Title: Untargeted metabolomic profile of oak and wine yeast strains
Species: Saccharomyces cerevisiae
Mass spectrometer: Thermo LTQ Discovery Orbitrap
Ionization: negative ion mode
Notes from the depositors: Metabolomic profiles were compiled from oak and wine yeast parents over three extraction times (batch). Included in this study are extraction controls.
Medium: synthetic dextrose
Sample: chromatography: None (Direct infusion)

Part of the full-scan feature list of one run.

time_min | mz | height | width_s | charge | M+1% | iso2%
0.43 | 163.973 | 7.8e4 | 6 | - | - | -
0.43 | 195.621 | 6.2e4 | 8 | - | - | -
0.43 | 154.916 | 4.6e4 | 13 | - | - | -
0.43 | 182.932 | 4.3e4 | 15 | - | - | -
0.43 | 139.017 | 4.2e4 | 4 | - | - | -
0.43 | 655.965 | 3.9e5 | 4 | - | - | -
0.43 | 163.980 | 1.1e5 | 5 | - | - | -
0.43 | 699.694 | 4.4e4 | 15 | - | - | -
0.44 | 656.137 | 5.4e5 | 2 | - | - | -
0.44 | 164.004 | 9.1e4 | 8 | - | - | -
0.44 | 72.886 | 5.5e4 | 12 | - | - | -
0.44 | 72.905 | 5.4e4 | 10 | - | - | -
0.44 | 164.045 | 4.5e4 | 3 | - | - | -
0.44 | 164.093 | 3.6e4 | 4 | - | - | -
0.45 | 656.189 | 3.0e5 | 2 | - | - | -
0.46 | 72.868 | 7.9e4 | 7 | - | - | -
0.46 | 141.018 | 2.7e4 | 4 | - | - | -
0.47 | 655.816 | 3.1e5 | 6 | - | - | -
0.47 | 655.726 | 3.0e5 | 3 | - | - | -
0.47 | 163.928 | 9.9e4 | 3 | - | - | -
0.47 | 163.933 | 8.3e4 | 3 | - | - | -
0.47 | 785.490 | 4.0e4 | 5 | - | - | -
0.47 | 655.616 | 4.3e5 | 7 | - | - | -
0.47 | 655.586 | 3.5e5 | 8 | - | - | -
0.47 | 163.913 | 9.1e4 | 15 | - | - | -
0.47 | 72.847 | 6.5e4 | 9 | - | - | -
0.47 | 163.874 | 6.1e4 | 4 | - | - | -
0.48 | 655.932 | 5.3e5 | 3 | - | - | -
0.48 | 655.687 | 3.8e5 | 8 | - | - | -
0.48 | 655.769 | 2.4e5 | 6 | - | - | -
0.48 | 72.853 | 8.0e4 | 5 | - | - | -
0.48 | 163.901 | 6.7e4 | 5 | - | - | -
0.48 | 656.279 | 6.0e4 | 2 | - | - | -
0.50 | 655.375 | 3.1e5 | 3 | - | - | -
0.50 | 326.613 | 2.2e5 | 4 | - | - | -
0.50 | 163.839 | 8.7e4 | 2 | - | - | -
0.50 | 72.835 | 7.6e4 | 7 | - | - | -
0.50 | 72.837 | 7.2e4 | 3 | - | - | -
0.50 | 163.918 | 6.4e4 | 10 | - | - | -
0.50 | 72.821 | 5.6e4 | 9 | - | - | -
0.50 | 485.900 | 4.8e4 | 5 | - | - | -
0.50 | 72.810 | 4.7e4 | 4 | - | - | -
0.51 | 655.479 | 4.0e5 | 2 | - | - | -
0.51 | 655.567 | 2.2e5 | 3 | - | - | -
0.51 | 326.609 | 1.9e5 | 9 | - | - | -
0.51 | 163.878 | 1.0e5 | 5 | - | - | -
0.51 | 163.857 | 9.3e4 | 2 | - | - | -
0.51 | 163.869 | 8.2e4 | 4 | - | - | -
0.51 | 72.832 | 6.1e4 | 5 | - | - | -
0.51 | 163.865 | 5.9e4 | 3 | - | - | -
0.51 | 72.833 | 5.5e4 | 9 | - | - | -
0.51 | 72.824 | 5.2e4 | 3 | - | - | -
0.51 | 72.822 | 4.9e4 | 2 | - | - | -
0.51 | 163.844 | 4.3e4 | 3 | - | - | -
0.51 | 72.819 | 3.4e4 | 3 | - | - | -
0.51 | 196.326 | 2.8e4 | 7 | - | - | -
0.51 | 655.404 | 2.2e5 | 7 | - | - | -
0.51 | 655.438 | 9.5e4 | 6 | - | - | -
0.51 | 326.660 | 2.7e4 | 5 | - | - | -
0.52 | 656.009 | 4.6e5 | 3 | - | - | -
0.52 | 72.848 | 4.6e4 | 6 | - | - | -
0.52 | 485.890 | 4.1e4 | 3 | - | - | -
0.53 | 163.970 | 1.5e5 | 3 | - | - | -
0.53 | 143.108 | 4.1e4 | 4 | - | - | -
0.54 | 326.595 | 2.1e5 | 3 | - | - | -
0.54 | 163.986 | 9.0e4 | 5 | - | - | -
0.54 | 163.959 | 8.1e4 | 3 | - | - | -
0.54 | 93.035 | 3.2e4 | 4 | - | - | -
0.55 | 163.954 | 1.1e5 | 2 | - | - | -
0.55 | 163.943 | 6.4e4 | 5 | - | - | -
0.55 | 72.864 | 5.5e4 | 3 | - | - | -
0.55 | 326.569 | 4.5e4 | 4 | - | - | -
0.55 | 655.979 | 4.5e5 | 4 | - | - | -
0.55 | 163.896 | 6.0e4 | 9 | - | - | -
0.55 | 699.681 | 3.7e4 | 3 | - | - | -
0.56 | 655.482 | 3.3e5 | 3 | - | - | -
0.56 | 655.118 | 9.1e4 | 3 | - | - | -
0.56 | 163.851 | 8.7e4 | 5 | - | - | -
0.56 | 163.886 | 8.4e4 | 2 | - | - | -
0.56 | 163.908 | 6.2e4 | 8 | - | - | -
0.56 | 163.859 | 5.8e4 | 3 | - | - | -
0.56 | 72.843 | 5.7e4 | 9 | - | - | -
0.56 | 72.829 | 4.3e4 | 7 | - | - | -
0.56 | 395.247 | 3.4e4 | 14 | - | - | -
0.57 | 655.515 | 2.1e5 | 4 | - | - | -
0.57 | 72.854 | 5.3e4 | 18 | - | - | -
0.57 | 81.649 | 2.3e4 | 3 | - | - | -
0.58 | 655.528 | 4.8e5 | 2 | - | - | -
0.58 | 655.714 | 2.5e5 | 3 | - | - | -
0.58 | 655.215 | 1.0e5 | 2 | - | - | -
0.58 | 163.902 | 8.0e4 | 3 | - | - | -
0.58 | 163.883 | 7.7e4 | 7 | - | - | -
0.58 | 72.839 | 5.4e4 | 11 | - | - | -
0.59 | 655.848 | 4.0e5 | 3 | 3 | 85 | -
0.59 | 72.869 | 5.8e4 | 11 | - | - | -
0.59 | 195.620 | 5.2e4 | 7 | - | - | -
0.59 | 72.850 | 4.8e4 | 13 | - | - | -
0.59 | 115.077 | 3.9e4 | 11 | - | - | -
0.59 | 655.888 | 2.1e5 | 3 | - | - | -
0.59 | 163.946 | 9.8e4 | 3 | - | - | -
